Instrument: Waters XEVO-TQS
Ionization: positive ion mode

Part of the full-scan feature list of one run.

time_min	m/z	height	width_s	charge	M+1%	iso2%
10.19	879.814	1.3e8	42	1	60	-
10.19	598.845	1.2e8	38	-	-	-
10.19	878.802	1.2e8	45	-	-	-
10.19	547.041	8.9e7	40	-	-	-
10.19	549.444	8.8e7	32	-	-	-
10.19	881.079	8.6e7	36	-	-	-
10.19	881.016	8.3e7	40	-	-	-
10.21	897.904	1.3e8	182	-	-	-
10.21	844.140	1.3e8	190	-	-	-
10.21	844.076	1.3e8	190	-	-	-
10.21	844.393	1.3e8	125	-	-	-
10.21	844.456	1.3e8	111	-	-	-
10.21	845.974	1.3e8	186	-	-	-
10.21	520.981	1.1e8	36	-	-	-
10.21	847.555	8.3e7	73	-	-	-
10.23	897.968	1.3e8	181	-	-	-
10.23	897.778	1.3e8	182	-	-	-
10.23	845.658	9.5e7	102	2	142	-
10.25	794.233	1.3e8	57	2	57	-
10.25	794.296	1.3e8	66	-	-	-
10.25	793.980	1.2e8	67	1	66	-
10.25	794.423	1.2e8	54	1	55	-
10.25	793.854	9.6e7	57	-	-	-
10.25	794.613	8.8e7	70	-	-	-
10.27	794.549	9.3e7	66	-	-	-
10.27	792.209	8.9e7	74	-	-	-
10.29	844.203	1.3e8	192	-	-	-
10.29	844.076	1.3e8	190	-	-	-
10.29	844.393	1.3e8	125	-	-	-
10.29	871.528	1.3e8	184	-	-	-
10.29	820.167	1.3e8	111	-	-	-
10.29	820.230	1.3e8	121	2	66	-
10.29	819.914	1.3e8	79	-	-	-
10.29	818.269	1.1e8	76	1	59	-
10.29	821.305	9.5e7	94	-	-	-
10.29	819.787	8.9e7	92	-	-	-
10.29	817.953	8.7e7	87	2	106	-
10.30	846.417	1.3e8	184	-	-	-
10.30	846.100	1.3e8	190	-	-	-
10.30	844.266	1.3e8	192	-	-	-
